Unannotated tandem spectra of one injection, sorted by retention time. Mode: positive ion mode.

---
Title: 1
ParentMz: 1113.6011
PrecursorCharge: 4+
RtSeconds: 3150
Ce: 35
moz: [982.309,1038.605,1039.434,1057.021,1057.846,1079.787,1080.693,1081.738,1146.788,1167.652,1168.806,1169.659,1473.988,1474.912,1475.949,1575.722,1751.243,1752.143,1852.326,1941.064,1952.784,1963.772,1970.194,1976.741,1977.797,1985.341,1988.432,1992.255]
ab: [204,301,711,313,475,443,487,333,376,335,208,213,255,440,330,216,218,180,200,439,196,228,321,314,838,999,285,754]

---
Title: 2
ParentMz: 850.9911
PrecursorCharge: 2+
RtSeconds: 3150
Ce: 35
moz: [436.918,441.193,491.247,594.445,597.478,620.181,625.569,641.714,719.391,735.654,736.720,778.523,792.327,802.175,803.431,833.516,840.606,891.399,892.479,893.661,898.708,959.826,964.574,1080.269,1151.637,1260.667,1261.306,1470.843]
ab: [69,76,64,101,106,105,85,50,100,201,94,145,999,117,58,98,83,98,58,68,52,126,49,159,160,711,99,664]

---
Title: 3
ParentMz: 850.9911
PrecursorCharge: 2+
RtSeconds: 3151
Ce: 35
moz: [437.184,441.389,550.293,607.312,625.458,632.962,721.814,731.027,735.890,736.568,742.492,778.446,781.457,792.404,794.345,803.343,898.637,921.634,959.640,1016.684,1034.569,1094.712,1151.787,1260.728,1261.833,1265.028,1470.821,1471.786]
ab: [54,82,76,48,17,202,59,80,279,22,93,43,19,999,18,121,150,15,107,25,33,62,170,462,22,23,383,33]

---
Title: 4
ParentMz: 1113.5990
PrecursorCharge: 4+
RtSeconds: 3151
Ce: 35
moz: [1031.422,1039.321,1670.618,1753.286,1772.163,1844.323,1854.806,1870.323,1887.222,1895.413,1899.567,1917.169,1925.350,1930.983,1941.801,1944.687,1945.986,1950.621,1959.760,1960.492,1961.616,1973.773,1982.075,1985.257,1989.772,1992.396,1993.885,1996.517]
ab: [54,111,53,66,45,73,42,80,48,40,154,75,74,81,85,38,225,117,490,205,65,999,74,312,227,45,54,235]

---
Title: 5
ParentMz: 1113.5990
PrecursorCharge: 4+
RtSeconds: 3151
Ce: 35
moz: [875.610,988.965,1008.075,1038.636,1047.545,1056.843,1057.766,1058.561,1079.637,1080.633,1145.558,1146.596,1167.713,1168.757,1179.743,1474.926,1575.885,1751.035,1779.814,1911.895,1937.584,1938.586,1949.787,1959.686,1973.856,1985.722,1995.229,1998.226]
ab: [167,202,221,999,164,949,192,342,735,598,357,413,420,285,224,532,210,679,210,150,864,214,157,162,156,211,558,165]

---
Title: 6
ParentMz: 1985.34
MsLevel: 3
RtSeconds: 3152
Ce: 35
moz: [1083.930,1724.737,1786.700,1843.038,1877.162,1881.896,1894.361,1900.921,1905.627,1906.386,1914.728,1920.069,1940.731,1944.082,1948.554,1949.356,1950.480,1951.753,1955.070,1959.587,1961.901,1965.497,1966.195,1967.906,1969.181,1976.133,1978.140,1978.877]
ab: [46,60,69,61,148,86,751,420,70,74,121,84,129,784,379,48,999,218,101,46,118,149,66,75,532,351,400,854]

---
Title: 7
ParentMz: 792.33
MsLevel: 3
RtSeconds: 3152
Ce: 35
moz: [409.538,550.351,574.423,708.071,722.062,735.883,738.851]
ab: [109,724,155,117,999,333,170]

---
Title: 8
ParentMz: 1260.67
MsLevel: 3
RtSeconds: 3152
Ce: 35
moz: [485.044,564.956,874.548,977.650,1020.563,1113.631,1189.006,1216.921,1232.978]
ab: [281,51,118,66,286,206,65,57,999]

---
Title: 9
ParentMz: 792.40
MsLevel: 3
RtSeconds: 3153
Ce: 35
moz: [324.331,409.064,437.095,503.964,517.878,526.953,550.113,563.522,574.494,607.341,616.989,625.344,630.969,643.591,661.461,668.316,672.581,678.272,679.365,721.813,722.533,727.097,735.907,738.277,756.987,775.327,778.568,781.595]
ab: [54,36,120,30,41,19,129,16,23,64,20,48,36,15,21,69,57,17,96,230,25,20,999,41,24,29,65,98]

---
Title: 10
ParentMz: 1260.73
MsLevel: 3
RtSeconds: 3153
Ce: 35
moz: [959.639,977.749,992.856,1016.319,1020.255,1020.861,1113.769,1216.576,1232.791]
ab: [49,41,45,13,15,76,34,22,999]

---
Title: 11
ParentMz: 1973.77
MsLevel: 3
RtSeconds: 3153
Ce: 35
moz: [1796.827,1834.314,1870.623,1880.957,1882.069,1893.485,1898.125,1911.880,1913.784,1915.496,1916.640,1921.130,1922.602,1926.930,1927.761,1932.500,1934.470,1938.821,1943.758,1945.589,1949.367,1950.713,1952.783,1962.560,1964.273,1966.140,1968.064,1971.920]
ab: [32,14,12,39,78,84,11,13,182,12,59,17,335,13,13,11,35,17,14,17,13,15,999,20,40,15,25,107]

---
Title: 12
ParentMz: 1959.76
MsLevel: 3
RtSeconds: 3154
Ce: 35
moz: [559.363,872.808,1430.460,1781.272,1847.029,1868.079,1877.576,1881.779,1883.464,1887.773,1908.491,1911.202,1911.884,1914.380,1919.259,1920.219,1928.213,1930.053,1932.043,1933.569,1936.762,1937.724,1939.750,1941.895,1949.651,1951.008,1954.115,1956.131]
ab: [27,89,32,30,26,265,24,45,43,212,30,118,93,120,308,108,35,341,62,98,26,96,40,61,999,24,43,800]

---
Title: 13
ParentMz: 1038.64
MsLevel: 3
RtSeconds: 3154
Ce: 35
moz: [540.528,988.992]
ab: [321,999]

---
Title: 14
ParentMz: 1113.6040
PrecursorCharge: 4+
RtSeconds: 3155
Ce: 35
moz: [1038.940,1039.876,1056.919,1057.808,1079.322,1080.725,1476.060,1575.961,1752.026,1753.163,1884.167,1904.064,1913.141,1921.933,1925.052,1928.025,1937.953,1956.641,1971.671,1972.678,1983.227,1985.345,1986.517,1988.876,1992.162,1992.911,1995.401,1998.406]
ab: [120,68,50,43,56,95,113,50,103,76,46,73,65,561,43,182,157,179,103,72,421,999,159,57,66,70,57,147]

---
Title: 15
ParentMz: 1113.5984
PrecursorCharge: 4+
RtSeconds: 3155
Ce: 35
moz: [887.301,1009.771,1080.734,1170.898,1748.361,1821.931,1874.093,1906.685,1911.552,1932.693,1934.638,1945.391,1949.807,1952.161,1954.664,1955.667,1957.719,1961.312,1967.889,1974.367,1975.126,1977.283,1978.084,1988.302,1991.307,1993.966,1995.887,1996.821]
ab: [82,133,99,115,80,498,508,119,100,285,267,999,131,99,179,479,205,188,198,169,148,251,74,340,197,267,824,104]

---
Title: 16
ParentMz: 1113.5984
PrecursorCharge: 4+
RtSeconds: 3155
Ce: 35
moz: [1038.573,1056.566,1079.675,1167.640,1473.891,1475.007,1750.975,1789.809,1829.453,1864.667,1870.122,1892.466,1923.786,1937.814,1938.531,1943.633,1946.478,1957.782,1960.323,1962.881,1966.050,1970.087,1970.937,1972.238,1974.431,1975.861,1986.026,1990.153]
ab: [40,40,27,27,26,70,26,24,80,30,40,91,38,52,107,334,21,24,268,29,70,22,24,45,27,66,999,112]

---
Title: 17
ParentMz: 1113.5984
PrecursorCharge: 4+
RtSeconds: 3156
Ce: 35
moz: [934.734,1057.599,1080.657,1081.750,1253.595,1258.395,1795.356,1830.081,1874.393,1910.797,1936.893,1940.815,1950.863,1953.382,1956.595,1959.525,1963.000,1963.984,1969.219,1970.257,1972.141,1972.895,1974.934,1979.678,1988.013,1992.412,1997.927,1999.673]
ab: [73,70,67,75,53,64,65,217,101,151,120,213,361,60,54,74,63,775,953,999,78,53,113,64,81,227,58,119]

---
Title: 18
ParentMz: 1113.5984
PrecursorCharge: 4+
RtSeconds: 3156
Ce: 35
moz: [908.716,1057.584,1076.726,1077.606,1078.987,1132.715,1182.073,1183.362,1188.052,1229.681,1242.563,1327.034,1699.001,1884.965,1908.662,1927.941,1931.384,1932.260,1935.007,1958.350,1962.248,1964.325,1979.566,1983.835,1990.236,1990.976,1995.048,1996.312]
ab: [93,108,728,110,104,155,120,102,192,92,190,92,92,580,120,179,371,93,197,118,999,164,117,87,343,104,350,476]

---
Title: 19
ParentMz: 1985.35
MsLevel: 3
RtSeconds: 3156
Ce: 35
moz: [1245.869,1758.373,1802.542,1861.914,1865.474,1875.764,1879.516,1884.297,1886.594,1901.513,1915.356,1918.136,1924.362,1934.748,1943.326,1946.275,1953.643,1954.321,1957.642,1958.483,1964.090,1965.474,1969.136,1972.974,1978.425,1979.921,1981.639,1982.744]
ab: [22,402,187,62,24,112,29,36,51,448,53,88,30,999,24,31,54,147,25,398,266,37,45,100,839,205,220,86]

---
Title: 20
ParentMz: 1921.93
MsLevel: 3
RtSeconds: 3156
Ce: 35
moz: [553.734,787.926,828.677,859.511,1329.560,1738.968,1740.455,1749.787,1767.219,1772.202,1780.561,1783.240,1804.346,1818.744,1826.147,1842.897,1848.114,1852.683,1853.633,1873.426,1894.625,1898.383,1906.684,1908.402,1911.483,1915.279,1916.586,1919.862]
ab: [125,110,106,107,134,125,124,56,75,70,66,35,999,72,183,148,131,45,126,42,233,703,54,113,100,161,80,554]

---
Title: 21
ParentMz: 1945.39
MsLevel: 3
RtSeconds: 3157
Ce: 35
moz: [1007.487,1765.494,1826.037,1827.474,1834.067,1835.809,1844.320,1849.210,1853.000,1867.734,1875.578,1876.814,1883.868,1896.070,1900.570,1902.629,1906.475,1915.892,1918.867,1921.394,1924.151,1925.948,1931.036,1933.535,1935.017,1936.404,1938.134,1939.643]
ab: [106,50,160,171,61,84,136,60,163,45,133,65,58,839,91,124,572,50,727,696,418,370,421,97,364,999,194,230]

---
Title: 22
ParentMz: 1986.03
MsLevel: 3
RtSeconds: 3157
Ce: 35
moz: [1776.079,1816.059,1827.541,1863.162,1876.827,1879.479,1896.130,1902.172,1905.481,1911.119,1920.502,1924.698,1929.468,1934.300,1935.873,1941.559,1944.174,1947.028,1947.845,1950.054,1954.083,1967.611,1972.464,1973.533,1976.864,1977.543,1978.807,1980.295]
ab: [113,277,240,276,154,854,378,75,440,102,519,92,195,237,621,999,452,154,827,541,660,205,110,100,93,286,118,142]

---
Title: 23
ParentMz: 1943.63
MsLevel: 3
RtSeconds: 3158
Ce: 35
moz: [632.113,1686.899,1741.376,1771.384,1774.393,1825.667,1855.106,1860.512,1863.468,1874.644,1881.606,1890.596,1894.084,1895.248,1897.877,1903.312,1905.248,1908.386,1909.243,1917.730,1922.205,1926.538,1929.108,1930.530,1931.284,1931.976,1934.474,1938.836]
ab: [85,452,878,360,60,43,318,47,765,215,173,573,493,170,316,999,451,47,193,64,64,659,439,155,159,89,138,135]

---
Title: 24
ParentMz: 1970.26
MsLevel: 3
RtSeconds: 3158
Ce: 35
moz: [1816.979,1827.270,1840.440,1863.147,1873.640,1876.902,1877.625,1881.717,1896.252,1901.059,1902.043,1905.045,1910.071,1914.197,1917.457,1923.648,1926.713,1928.587,1937.254,1940.818,1946.592,1950.319,1954.765,1958.424,1960.400,1963.261,1966.690,1967.791]
ab: [16,24,54,39,99,30,34,22,35,113,26,36,16,16,36,64,17,10,20,215,62,35,48,129,15,43,37,999]

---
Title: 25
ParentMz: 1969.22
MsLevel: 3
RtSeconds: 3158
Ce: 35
moz: [1605.644,1734.039,1753.974,1780.128,1795.791,1826.083,1855.486,1869.512,1875.456,1886.119,1887.359,1888.520,1890.446,1909.574,1916.061,1921.837,1935.251,1940.949,1942.013,1945.812,1947.382,1951.823,1953.046,1957.100,1957.897,1960.701,1965.606,1967.246]
ab: [15,16,32,37,16,90,34,51,16,19,132,116,19,34,596,76,153,174,18,28,37,234,35,999,479,32,23,230]

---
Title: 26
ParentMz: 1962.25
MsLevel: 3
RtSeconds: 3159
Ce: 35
moz: [601.465,1719.019,1771.283,1819.627,1836.507,1866.602,1871.406,1872.573,1881.210,1882.667,1886.694,1894.034,1895.677,1897.120,1908.589,1909.623,1918.106,1924.328,1943.817,1944.853,1947.161,1948.477,1949.734,1953.617,1954.961,1956.042,1957.225,1959.240]
ab: [52,30,91,698,191,44,68,31,57,37,619,55,833,73,88,97,68,70,33,94,30,999,53,52,80,82,220,51]

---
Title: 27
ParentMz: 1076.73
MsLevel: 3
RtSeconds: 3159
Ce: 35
moz: [737.376]
ab: [999]

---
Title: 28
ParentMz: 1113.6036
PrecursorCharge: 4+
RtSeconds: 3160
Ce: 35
moz: [1029.703,1039.577,1041.442,1057.636,1079.467,1080.494,1081.698,1146.419,1168.889,1474.806,1475.835,1905.260,1911.558,1923.216,1930.143,1930.787,1949.691,1958.304,1961.648,1967.219,1968.994,1973.690,1974.944,1985.260,1986.364,1988.291,1995.030,1999.246]
ab: [216,180,165,266,199,389,298,166,248,318,184,654,556,502,755,732,505,542,186,216,713,999,671,483,188,317,369,222]

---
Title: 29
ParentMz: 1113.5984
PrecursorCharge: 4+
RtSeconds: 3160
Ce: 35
moz: [1039.756,1057.015,1080.751,1708.407,1785.708,1829.388,1872.409,1885.182,1905.313,1911.368,1915.784,1916.671,1928.019,1933.973,1935.578,1939.770,1940.458,1941.566,1944.506,1947.575,1954.356,1956.795,1959.032,1963.192,1966.965,1977.229,1993.155,1994.835]
ab: [149,62,72,68,142,66,148,68,112,118,283,999,77,130,71,431,382,226,152,179,917,392,261,352,110,415,131,363]

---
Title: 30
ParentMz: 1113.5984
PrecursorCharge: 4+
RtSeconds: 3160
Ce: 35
moz: [537.548,585.751,934.076,1008.451,1038.792,1039.752,1057.512,1080.551,1178.484,1474.966,1871.531,1884.544,1885.227,1904.095,1907.222,1908.543,1911.238,1931.827,1935.580,1949.204,1966.697,1973.642,1977.026,1978.611,1989.499,1990.698,1994.255,1998.868]
ab: [58,51,69,55,72,139,83,106,62,55,728,237,80,82,260,605,179,62,138,64,230,62,53,78,999,243,391,91]

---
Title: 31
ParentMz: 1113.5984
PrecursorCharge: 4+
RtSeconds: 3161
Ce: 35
moz: [981.106,1057.306,1076.759,1080.936,1082.559,1096.835,1475.754,1823.283,1836.052,1893.317,1898.574,1900.412,1907.742,1909.776,1925.150,1928.363,1929.427,1932.617,1939.410,1945.340,1963.156,1966.672,1974.846,1989.203,1990.186,1991.404,1995.916,1997.863]
ab: [18,23,22,32,23,18,24,113,86,25,73,24,65,105,66,368,75,55,67,33,24,377,48,54,73,113,118,999]

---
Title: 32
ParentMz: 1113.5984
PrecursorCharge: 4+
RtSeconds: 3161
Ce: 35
moz: [891.512,1057.609,1058.980,1076.899,1078.010,1083.001,1138.427,1182.274,1183.233,1187.548,1327.111,1834.357,1852.397,1861.593,1868.296,1914.581,1938.884,1940.615,1951.775,1958.032,1961.149,1968.424,1972.998,1974.992,1978.509,1983.538,1996.265,1999.720]
ab: [72,75,66,223,55,50,54,46,116,61,70,80,71,264,93,50,44,40,47,76,110,999,260,57,171,60,51,447]

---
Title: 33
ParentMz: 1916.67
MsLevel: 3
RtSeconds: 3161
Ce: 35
moz: [878.674,1650.320,1725.601,1742.714,1751.414,1785.428,1803.781,1805.883,1809.593,1814.029,1815.488,1818.142,1827.961,1841.570,1853.423,1855.143,1860.999,1861.816,1864.537,1866.663,1867.281,1871.321,1880.234,1891.916,1896.172,1899.821,1910.485,1911.748]
ab: [66,33,74,81,45,76,215,108,38,49,57,29,70,39,62,134,28,614,61,135,30,49,547,64,254,999,65,216]

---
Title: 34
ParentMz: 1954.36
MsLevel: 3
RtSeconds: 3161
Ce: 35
moz: [1752.014,1813.671,1819.757,1830.437,1833.092,1843.847,1845.848,1852.472,1872.463,1873.406,1883.406,1905.856,1910.272,1917.222,1924.752,1928.029,1933.188,1936.985,1939.997,1949.881,1952.322]
ab: [36,20,49,53,27,23,52,15,17,15,13,17,35,24,67,999,354,29,34,12,139]

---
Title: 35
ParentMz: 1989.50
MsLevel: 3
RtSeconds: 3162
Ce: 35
moz: [1856.124,1870.505,1896.562,1905.832,1908.762,1909.732,1915.308,1923.916,1926.215,1938.159,1940.120,1943.865,1958.899,1959.744,1966.883,1968.662,1971.086,1975.401,1976.307,1978.608,1984.696]
ab: [12,18,17,145,10,74,245,33,15,999,50,10,21,42,11,21,84,14,25,190,13]

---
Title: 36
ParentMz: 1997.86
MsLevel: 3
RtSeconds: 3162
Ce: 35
moz: [1715.378,1802.622,1810.474,1814.443,1819.940,1830.018,1831.597,1845.716,1894.619,1899.910,1932.519,1934.594,1937.258,1942.050,1956.013,1957.261,1964.627,1969.288,1973.291,1974.183,1978.806,1979.683,1981.190,1987.650,1988.521,1989.405,1991.754,1994.360]
ab: [28,73,64,132,86,24,30,42,127,48,368,55,26,31,164,82,34,50,102,53,134,426,39,34,140,999,46,25]

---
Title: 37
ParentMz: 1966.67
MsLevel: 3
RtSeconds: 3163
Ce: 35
moz: [1597.353,1826.256,1853.681,1857.561,1860.604,1868.172,1869.506,1875.341,1878.458,1885.248,1892.938,1897.144,1907.208,1909.107,1930.067,1933.740,1938.927,1942.952,1945.961,1949.469,1954.087,1956.245,1957.928,1959.489,1960.890]
ab: [16,11,270,35,31,19,70,15,50,30,513,18,19,23,58,38,115,17,11,54,17,999,51,195,61]

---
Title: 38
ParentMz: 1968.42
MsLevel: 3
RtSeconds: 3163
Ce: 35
moz: [1738.409,1767.708,1805.608,1813.897,1843.966,1867.760,1879.989,1887.408,1890.333,1896.423,1898.750,1903.506,1905.547,1907.864,1909.334,1911.211,1913.176,1918.432,1920.632,1929.452,1938.827,1944.337,1945.601,1953.230,1953.992,1958.715,1963.177,1966.024]
ab: [361,554,81,194,65,48,51,171,71,140,387,54,162,153,117,167,52,999,67,178,68,500,250,61,56,98,744,137]

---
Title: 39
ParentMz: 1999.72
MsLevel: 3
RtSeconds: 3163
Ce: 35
moz: [1869.358,1874.684,1887.538,1907.499,1927.637,1935.874,1936.522,1938.606,1940.529,1941.959,1943.955,1948.182,1955.420,1960.434,1962.764,1963.925,1964.593,1965.874,1970.396,1972.659,1973.986,1975.687,1983.606,1990.029,1992.674,1993.656,1995.047,1996.426]
ab: [133,13,30,14,190,120,21,13,114,21,35,70,58,17,22,18,22,18,41,127,20,21,11,98,16,36,31,999]

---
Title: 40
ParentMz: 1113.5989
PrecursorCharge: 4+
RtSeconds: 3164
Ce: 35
moz: [983.037,1026.313,1039.417,1051.439,1057.735,1080.359,1081.574,1168.827,1696.855,1774.672,1887.980,1896.358,1914.742,1930.038,1930.681,1931.567,1934.863,1943.859,1947.501,1955.788,1959.269,1963.060,1977.135,1981.891,1982.817,1989.549,1990.260,1992.600]
ab: [60,54,145,55,68,56,107,77,57,71,97,78,536,452,300,78,406,142,263,473,999,92,110,56,535,352,247,383]

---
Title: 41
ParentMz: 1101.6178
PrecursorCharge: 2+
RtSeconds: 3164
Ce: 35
moz: [603.308,1057.646,1127.507,1145.710,1599.808,1804.468,1833.011,1874.573,1877.086,1938.935,1946.077,1947.003,1952.895,1957.267,1961.151,1965.939,1968.975,1971.612,1974.426,1976.880,1978.229,1979.039,1986.945,1988.094,1989.065,1995.702,1997.570,1998.730]
ab: [78,625,115,355,74,84,97,105,68,244,214,147,62,77,356,75,68,999,58,155,329,61,454,67,294,365,305,175]

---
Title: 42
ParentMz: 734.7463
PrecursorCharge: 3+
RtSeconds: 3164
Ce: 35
moz: [454.619,475.262,523.831,573.292,685.002,800.468,809.588,908.535,977.773,1027.220,1046.617,1057.701,1145.625,1146.639,1908.121,1921.297,1926.103,1928.587,1957.719,1964.836,1971.838,1974.501,1978.392,1979.568,1982.868,1992.115,1996.826,1998.506]
ab: [99,116,139,561,999,101,140,519,113,510,265,530,524,185,175,134,158,730,95,334,379,122,534,177,456,141,145,261]

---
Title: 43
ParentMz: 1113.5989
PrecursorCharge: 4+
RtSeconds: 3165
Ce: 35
moz: [1057.298,1058.469,1076.752,1636.784,1896.972,1905.114,1906.291,1908.190,1910.076,1923.956,1929.379,1944.603,1948.173,1949.167,1956.365,1957.305,1966.863,1967.575,1971.994,1975.357,1977.768,1979.671,1981.501,1989.429,1991.349,1993.285,1997.471,1999.959]
ab: [35,43,89,38,82,146,234,38,454,214,44,482,69,53,82,128,688,999,32,94,32,93,161,83,640,125,49,266]

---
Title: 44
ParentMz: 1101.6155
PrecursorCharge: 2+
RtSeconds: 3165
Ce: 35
moz: [768.296,1001.705,1018.708,1083.408,1286.217,1901.872,1903.887,1906.292,1910.237,1911.035,1940.547,1952.933,1954.856,1960.139,1961.642,1965.422,1966.408,1968.386,1969.562,1970.936,1976.748,1984.037,1985.449,1986.068,1989.530,1991.767,1995.511,1996.559]
ab: [17,20,18,52,26,83,17,56,241,18,17,162,999,34,259,51,63,42,17,27,464,38,53,64,101,27,161,28]

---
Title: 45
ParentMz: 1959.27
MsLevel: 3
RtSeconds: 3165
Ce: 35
moz: [1745.625,1800.931,1810.754,1825.518,1863.673,1864.568,1872.252,1875.995,1893.010,1899.602,1910.271,1924.779,1929.114,1930.833,1932.517,1941.128,1946.230,1950.371,1951.062,1953.650,1956.031]
ab: [267,18,12,18,21,28,123,31,45,28,999,13,27,15,251,199,74,24,14,13,279]

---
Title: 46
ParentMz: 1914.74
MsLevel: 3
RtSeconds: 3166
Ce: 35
moz: [548.268,694.888,1030.742,1654.266,1731.849,1751.382,1762.064,1769.830,1778.357,1825.050,1828.890,1830.628,1841.852,1844.816,1847.676,1865.295,1867.771,1872.570,1876.371,1881.418,1882.640,1891.142,1895.985,1899.027,1904.141,1907.579,1908.361,1909.924]
ab: [39,144,36,47,26,90,20,30,49,55,47,29,28,763,384,437,19,216,999,629,22,31,47,28,23,39,117,378]

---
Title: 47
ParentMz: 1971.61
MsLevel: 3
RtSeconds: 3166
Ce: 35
moz: [1777.444,1816.469,1841.633,1848.876,1855.499,1857.616,1876.187,1886.085,1899.410,1904.659,1910.698,1913.705,1924.508,1926.526,1929.044,1936.156,1936.886,1938.722,1942.048,1946.788,1952.109,1956.918,1959.470,1962.246,1963.748,1965.616,1968.488,1969.115]
ab: [327,35,465,55,81,361,156,42,57,25,33,54,72,54,368,221,137,116,40,70,45,89,69,999,34,63,113,69]

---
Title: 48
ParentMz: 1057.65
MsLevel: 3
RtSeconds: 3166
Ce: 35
moz: [425.371,453.637,469.374,514.528,583.548,675.810,680.283,763.324,908.513,988.654]
ab: [472,149,206,389,999,120,531,717,556,874]

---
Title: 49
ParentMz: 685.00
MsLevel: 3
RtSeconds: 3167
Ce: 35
moz: [326.484,573.432,583.593]
ab: [107,187,999]

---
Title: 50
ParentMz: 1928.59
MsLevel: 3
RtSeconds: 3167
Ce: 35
moz: [1700.892,1763.299,1820.635,1823.252,1825.720,1830.197,1845.278,1850.020,1861.870,1874.687,1881.093,1888.983,1893.459,1900.927,1901.827,1905.428,1909.580,1922.436,1923.917]
ab: [11,132,24,11,130,12,136,11,15,96,134,63,17,35,911,27,999,43,44]

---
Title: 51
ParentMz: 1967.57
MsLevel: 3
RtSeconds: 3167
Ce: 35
moz: [1758.630,1814.409,1826.610,1860.506,1868.928,1871.147,1873.795,1875.881,1889.832,1893.319,1896.573,1898.233,1903.930,1914.009,1916.558,1928.913,1932.546,1934.728,1945.174,1949.116,1952.679,1955.116,1958.870,1960.638,1962.361,1963.214,1965.146]
ab: [12,23,21,186,17,28,18,122,73,119,258,20,28,13,15,10,48,12,74,24,96,999,136,11,150,25,24]

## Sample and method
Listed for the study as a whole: food metagenome, blank sample
Mass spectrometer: LTQ-FT (Thermo Fisher Scientific)
This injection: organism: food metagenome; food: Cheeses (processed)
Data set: Untargeted metabolome analysis of foods using LC-MS (1)
